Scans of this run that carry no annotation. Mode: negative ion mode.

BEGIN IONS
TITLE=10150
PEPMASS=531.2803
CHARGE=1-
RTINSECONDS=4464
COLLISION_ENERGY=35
249.1843 31
250.2003 38
253.1267 12
254.1837 4
403.2794 9
485.3235 16
486.1573 100
496.1964 3
END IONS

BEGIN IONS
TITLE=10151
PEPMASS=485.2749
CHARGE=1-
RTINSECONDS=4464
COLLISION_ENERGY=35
249.1654 100
253.0539 14
467.0023 4
469.3925 4
END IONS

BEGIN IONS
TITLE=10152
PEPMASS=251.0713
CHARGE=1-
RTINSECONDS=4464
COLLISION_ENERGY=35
104.9884 6
146.0599 6
149.0417 6
165.1846 8
179.2038 14
180.0570 7
181.1022 18
193.0668 5
194.0775 14
195.0248 10
205.9011 15
207.0819 75
208.1369 100
209.0738 26
221.1688 15
222.0528 67
223.0681 99
224.2467 43
233.0906 6
237.0847 8
END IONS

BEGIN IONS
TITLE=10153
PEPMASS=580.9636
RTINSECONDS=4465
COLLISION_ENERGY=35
168.9839 18
219.0483 12
231.1475 8
253.0030 6
259.0296 6
269.0423 25
281.0442 100
284.9647 7
293.2991 6
301.9456 23
319.0729 21
330.0879 8
331.0980 40
351.3311 9
380.9666 41
416.9978 6
418.0672 5
431.0652 9
446.0961 9
447.3024 5
448.3635 5
460.8293 6
461.8439 8
476.4446 6
493.3361 9
506.6651 5
518.5187 7
519.3603 6
522.4540 5
534.2951 30
536.0751 10
537.2857 32
545.2245 11
562.6907 11
563.6269 28
565.5659 12
END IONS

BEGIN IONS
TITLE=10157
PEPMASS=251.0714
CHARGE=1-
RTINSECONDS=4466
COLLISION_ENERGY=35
164.9833 5
179.0216 9
181.1023 5
193.0565 4
194.1753 12
195.2191 4
206.0458 8
207.0937 67
208.1331 100
209.1152 25
222.1458 29
223.1343 81
224.2296 31
END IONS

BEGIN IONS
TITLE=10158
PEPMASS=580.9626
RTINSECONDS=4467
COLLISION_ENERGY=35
168.8160 14
197.2305 7
265.1670 8
266.3197 12
269.1244 17
281.0271 100
285.0861 12
286.0620 32
297.1775 15
307.9125 10
313.0215 7
315.9699 9
318.9749 63
325.9033 7
331.0985 91
331.8781 18
380.9652 48
382.1409 11
417.1857 10
430.9308 57
491.5002 7
496.8895 10
502.3948 9
515.8198 13
517.7996 7
519.1793 17
521.3380 6
534.3143 58
535.2285 22
537.2465 68
544.2932 10
545.3392 18
546.5452 7
562.2036 8
562.8978 14
563.8656 10
END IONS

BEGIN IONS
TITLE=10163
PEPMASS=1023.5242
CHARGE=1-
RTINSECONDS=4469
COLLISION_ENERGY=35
321.1514 32
415.2780 4
701.4066 4
702.2103 6
745.4069 5
1005.4939 100
END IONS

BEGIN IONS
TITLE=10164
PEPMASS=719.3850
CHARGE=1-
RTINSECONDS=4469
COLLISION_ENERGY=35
255.1333 18
313.2072 7
443.1464 4
465.3235 5
483.3356 100
568.1103 5
623.3224 7
629.0784 6
631.2241 3
635.5891 6
641.1238 7
648.9224 4
659.2003 3
673.2734 7
675.0889 6
698.0842 5
698.9122 10
700.7462 5
701.4185 6
END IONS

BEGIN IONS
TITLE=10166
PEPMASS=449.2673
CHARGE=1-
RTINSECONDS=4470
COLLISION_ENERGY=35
281.3338 100
END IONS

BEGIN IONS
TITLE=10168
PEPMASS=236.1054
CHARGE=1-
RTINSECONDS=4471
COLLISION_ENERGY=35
192.0824 100
217.0098 4
218.1683 92
END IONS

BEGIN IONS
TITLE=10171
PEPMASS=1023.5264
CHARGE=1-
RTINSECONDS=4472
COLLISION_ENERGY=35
321.1993 29
415.1819 5
745.3369 5
1005.3994 100
END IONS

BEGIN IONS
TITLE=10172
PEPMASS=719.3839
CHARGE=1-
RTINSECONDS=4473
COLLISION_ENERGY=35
253.1997 3
255.0644 9
277.1619 4
437.8434 6
443.1378 10
483.3976 100
494.2991 7
535.4054 8
557.0274 6
563.2604 10
568.2188 6
578.8708 7
587.0642 5
603.0368 15
623.5623 28
634.6104 4
635.2903 3
641.3411 46
653.1168 3
659.4332 4
673.2185 22
675.0874 23
677.9396 5
683.0993 8
687.3206 4
696.8138 13
701.7632 18
702.6746 14
END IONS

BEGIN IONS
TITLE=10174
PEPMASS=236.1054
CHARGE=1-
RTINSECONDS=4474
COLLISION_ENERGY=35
192.0917 100
217.1195 7
218.1633 78
END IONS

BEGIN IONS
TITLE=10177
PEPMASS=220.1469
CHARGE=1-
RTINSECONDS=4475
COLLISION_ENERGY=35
205.0868 100
END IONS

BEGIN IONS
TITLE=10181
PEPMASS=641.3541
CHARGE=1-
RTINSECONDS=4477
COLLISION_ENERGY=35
211.1853 5
387.4304 6
623.3696 100
END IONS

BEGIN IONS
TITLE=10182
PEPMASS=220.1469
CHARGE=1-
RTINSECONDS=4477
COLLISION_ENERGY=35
205.1349 100
END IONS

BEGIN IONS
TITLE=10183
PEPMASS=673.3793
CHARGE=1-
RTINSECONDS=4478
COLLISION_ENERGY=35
277.1294 10
312.3448 15
313.2165 11
325.1965 13
341.2167 18
342.2088 10
342.9915 24
363.3200 10
375.2578 7
381.2886 15
384.9881 12
392.8992 9
409.3113 14
435.5358 13
441.4211 8
463.2316 6
478.8996 13
515.2908 16
521.9518 11
543.0569 16
563.4903 33
585.1595 14
587.2092 19
596.8021 8
597.6031 19
605.1223 57
608.4406 27
610.7818 37
613.1581 14
627.1533 100
629.3372 80
631.1591 9
637.2015 19
644.9596 11
655.2120 52
657.7408 30
END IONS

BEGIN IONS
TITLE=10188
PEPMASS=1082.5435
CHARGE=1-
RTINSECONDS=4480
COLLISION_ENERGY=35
306.0853 100
751.3624 30
809.5477 21
860.5831 38
908.7642 17
923.5944 38
946.5946 26
1016.6525 46
1021.1908 31
1022.1707 22
1063.8794 64
END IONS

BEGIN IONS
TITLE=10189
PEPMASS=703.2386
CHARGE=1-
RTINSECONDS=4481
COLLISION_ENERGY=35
617.1036 3
659.2338 100
END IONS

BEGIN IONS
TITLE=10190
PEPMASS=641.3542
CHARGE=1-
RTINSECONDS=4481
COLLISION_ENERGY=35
387.3457 4
597.2667 4
623.3350 100
END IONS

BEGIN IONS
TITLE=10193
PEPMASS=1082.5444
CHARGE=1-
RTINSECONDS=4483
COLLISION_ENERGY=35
306.2325 100
444.6611 12
532.2314 9
564.5642 7
757.7512 17
797.9374 10
877.5272 11
968.4220 6
978.6212 16
990.8938 7
1010.6832 11
1020.6052 6
1038.6506 24
END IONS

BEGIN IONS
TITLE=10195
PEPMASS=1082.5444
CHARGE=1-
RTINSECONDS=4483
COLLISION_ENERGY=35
306.1082 46
307.1198 17
353.3187 11
605.0826 12
614.0421 7
655.6960 12
663.2731 7
727.3212 10
751.3171 8
791.3860 5
865.4890 3
880.1213 8
906.2389 11
929.5568 6
931.2200 5
985.6338 8
1014.2610 23
1019.2319 11
1034.7866 11
1035.4308 20
1037.5382 6
1047.1387 83
1047.7742 6
1053.1462 70
1065.1083 100
END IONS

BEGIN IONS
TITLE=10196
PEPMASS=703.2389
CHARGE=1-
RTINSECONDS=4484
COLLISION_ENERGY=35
495.4387 3
605.4317 3
659.2720 100
END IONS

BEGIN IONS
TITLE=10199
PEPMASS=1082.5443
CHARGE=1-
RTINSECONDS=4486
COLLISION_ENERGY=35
306.1601 34
307.0037 22
353.3554 12
472.8109 9
680.3770 17
752.5141 23
782.3441 11
793.9161 7
819.3325 5
833.5298 8
869.1814 8
885.3702 8
920.6003 4
927.4412 10
946.8613 12
963.3331 8
967.1139 21
985.5991 57
990.9047 19
999.0256 14
1021.4973 12
1023.6107 17
1035.3827 100
1037.3811 17
1046.9896 69
1053.0581 49
1053.7454 10
1064.9039 80
1065.5131 40
END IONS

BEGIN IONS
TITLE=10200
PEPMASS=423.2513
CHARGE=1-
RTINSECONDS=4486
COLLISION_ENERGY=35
255.3205 100
END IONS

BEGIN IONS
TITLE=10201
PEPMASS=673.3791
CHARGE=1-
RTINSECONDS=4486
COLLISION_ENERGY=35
239.1366 55
295.2809 19
333.2895 21
341.2736 58
345.0957 13
377.0950 14
382.6922 22
403.1818 22
408.2966 17
441.2656 20
447.2502 49
467.4711 19
468.9465 19
477.2460 14
483.7841 24
498.9362 79
500.3858 13
512.8138 14
529.0403 33
545.9904 40
552.9993 14
567.4612 18
568.7031 57
577.1456 27
595.1655 43
610.7869 22
613.4011 16
627.2017 73
628.7648 100
629.5964 20
631.1347 37
639.2131 23
639.9478 12
641.5619 55
655.5332 71
657.8278 37
END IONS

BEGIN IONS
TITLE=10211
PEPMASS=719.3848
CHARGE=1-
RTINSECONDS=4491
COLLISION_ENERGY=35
365.0444 3
391.2429 4
468.2617 3
468.9563 7
483.3838 100
484.4417 18
513.0838 6
624.4710 40
642.1687 17
656.3029 3
660.1712 6
664.5249 4
673.9935 40
676.4564 4
688.7538 6
690.3923 4
691.8702 4
701.6902 4
END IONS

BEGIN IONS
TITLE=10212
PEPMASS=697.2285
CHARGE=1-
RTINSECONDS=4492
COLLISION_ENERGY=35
223.2568 4
263.2972 6
264.2562 3
288.1741 4
309.0175 3
351.2394 5
367.1323 5
395.1657 8
435.1804 4
448.3735 10
486.2124 8
499.4446 5
501.2504 100
519.4974 4
521.2034 91
533.2401 4
535.3123 5
537.4352 6
554.6803 3
583.1218 4
593.2324 8
613.1240 4
633.2413 4
637.3558 3
638.7053 5
639.6651 5
649.4767 4
651.5084 6
652.4114 3
653.4158 12
654.1197 8
675.1898 5
678.3385 7
679.3882 17
END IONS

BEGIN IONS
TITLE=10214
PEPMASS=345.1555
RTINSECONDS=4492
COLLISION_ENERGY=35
100.9464 9
146.9153 4
158.9367 6
161.1011 60
183.0791 100
230.9964 4
272.9948 8
281.0970 14
285.2590 3
287.0984 5
299.2571 9
301.0818 18
317.0977 4
325.9980 9
327.2986 57
END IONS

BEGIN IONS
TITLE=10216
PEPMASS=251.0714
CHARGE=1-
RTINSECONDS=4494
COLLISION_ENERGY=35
148.9730 11
174.1087 8
179.0770 9
194.0104 9
206.0260 21
207.1597 91
208.0550 56
209.1359 19
222.0673 49
223.1429 100
224.0739 9
235.0738 14
END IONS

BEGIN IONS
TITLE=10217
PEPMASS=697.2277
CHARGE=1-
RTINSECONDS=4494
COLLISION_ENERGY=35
255.1326 5
256.1903 8
267.1983 8
279.3190 4
287.7903 6
297.1556 14
306.0743 4
311.2898 10
325.2480 7
327.0948 4
340.2960 6
341.1367 18
353.3248 4
395.1550 34
414.9840 4
417.1414 3
457.2722 13
461.3905 5
463.2905 5
489.1797 22
501.2072 100
519.1812 16
521.2702 76
537.4663 16
551.2199 9
613.1385 12
624.6278 4
634.7501 3
651.3783 5
653.2407 26
664.2661 3
678.6191 15
679.5010 8
END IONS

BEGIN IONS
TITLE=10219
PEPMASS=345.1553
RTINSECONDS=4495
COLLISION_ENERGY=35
100.9709 4
112.9781 3
159.0485 5
160.9097 57
183.1151 100
258.8935 6
281.1063 10
284.9577 6
299.0339 10
299.9479 3
301.1382 16
327.2596 42
328.1714 7
END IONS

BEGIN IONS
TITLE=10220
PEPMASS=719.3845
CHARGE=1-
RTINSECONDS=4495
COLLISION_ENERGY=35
255.2758 19
277.2961 3
388.3786 5
414.2577 4
443.0901 19
447.1423 5
483.2872 100
484.0651 8
491.2853 3
515.4407 4
518.5054 8
553.7745 6
563.2411 9
587.9276 8
593.4446 15
624.3846 55
628.3239 4
632.5659 3
635.6929 8
639.6591 5
642.1749 44
645.4234 3
651.9592 9
673.6264 16
674.5269 23
675.4532 8
677.3106 7
679.9943 8
684.2839 18
688.2746 5
702.3588 7
END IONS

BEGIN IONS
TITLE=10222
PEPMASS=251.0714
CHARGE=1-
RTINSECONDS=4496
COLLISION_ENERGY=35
169.0741 6
194.2351 13
206.0010 8
207.0935 92
208.1391 55
223.0319 100
223.9944 11
233.2285 19
END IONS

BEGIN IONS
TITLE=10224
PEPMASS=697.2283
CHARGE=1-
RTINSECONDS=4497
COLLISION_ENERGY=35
229.1408 4
233.1768 4
272.0812 6
296.2027 6
306.1584 8
323.3184 11
339.2900 10
340.9879 20
342.2158 14
353.3718 4
368.6889 7
395.2297 21
419.1295 7
452.4443 7
457.3387 10
458.0774 5
475.8651 3
489.4113 6
501.2516 100
502.1992 40
519.0516 16
520.4813 13
521.2309 23
522.2985 44
534.2056 4
537.3423 5
550.8932 6
552.4843 4
571.6590 5
582.7717 4
612.8495 3
651.6870 5
652.4236 7
653.1158 11
654.3317 7
680.3123 7
END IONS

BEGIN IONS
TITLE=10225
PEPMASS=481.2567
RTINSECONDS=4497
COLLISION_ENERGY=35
152.9669 35
169.0929 8
219.0223 5
226.9720 7
245.0838 100
253.1830 29
281.0281 17
282.0867 4
331.0209 16
333.0632 4
335.1370 7
351.9727 5
373.4589 4
416.9392 3
419.4312 8
421.3005 3
437.3423 14
439.4824 4
445.3294 3
453.4039 5
459.8816 4
463.4809 8
END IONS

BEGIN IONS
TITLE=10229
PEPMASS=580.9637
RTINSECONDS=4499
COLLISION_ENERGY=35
193.1441 33
194.1000 11
196.9090 8
219.1987 12
255.2430 23
281.0453 100
282.0570 9
319.1848 32
324.1101 13
331.1122 61
332.2540 16
358.4003 15
367.1885 10
368.7532 14
375.1569 14
381.0273 96
391.1147 9
408.4995 13
415.0086 11
423.1591 11
431.1432 36
442.1543 17
484.1678 8
493.4156 9
495.9202 11
511.2264 13
517.2505 13
518.2949 13
521.6019 43
534.2286 48
535.4732 11
537.2731 54
544.1291 10
561.0658 10
562.2989 43
563.1790 20
END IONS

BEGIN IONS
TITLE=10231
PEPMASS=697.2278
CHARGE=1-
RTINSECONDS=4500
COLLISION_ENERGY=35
206.8211 4
278.1392 6
329.2887 6
340.1872 6
340.9839 16
342.2361 11
347.6590 5
395.2912 34
396.2607 8
417.9991 5
446.2807 5
458.3208 11
471.2180 8
484.2161 4
489.3092 8
501.2536 100
502.2958 39
512.0860 3
515.3217 5
519.3476 21
520.7545 31
521.3579 27
522.2154 21
522.9381 3
537.3195 9
551.3028 6
552.4955 8
614.2368 9
651.3177 12
652.1484 19
653.3529 11
654.2285 7
661.7945 7
680.3918 13
END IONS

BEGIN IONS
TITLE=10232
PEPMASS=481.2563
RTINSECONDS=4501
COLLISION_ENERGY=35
152.9796 23
218.9521 4
227.1416 8
245.0286 100
253.2081 23
280.9598 8
331.0800 15
419.2816 4
423.1295 5
435.2734 6
437.4524 7
445.2180 4
449.3059 4
463.2947 12
END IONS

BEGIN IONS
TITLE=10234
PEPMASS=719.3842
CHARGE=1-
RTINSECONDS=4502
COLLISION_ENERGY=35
255.2417 19
309.1453 4
327.7005 4
389.3325 5
415.2250 6
423.8709 4
445.5292 3
482.4393 8
483.2667 100
483.8712 9
485.3956 4
487.1765 6
518.3082 7
524.9651 5
537.2526 6
544.8748 4
559.4945 7
563.9329 5
573.1809 7
576.4020 4
585.3644 5
586.7891 4
623.1780 74
627.1390 5
635.0688 4
641.2221 63
651.1505 3
655.9489 3
671.8141 6
672.8876 12
674.8741 8
675.8151 4
698.9375 5
700.9153 12
701.5551 5
END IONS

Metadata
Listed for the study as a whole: Petroselinum crispum, blank sample
Acquired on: LTQ-FT (Thermo Fisher Scientific)
This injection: tissue: shoot; organism: Petroselinum crispum; cultivar: Paramount; treatment: greenhouse grown
Data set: LC-MS analysis of parsley
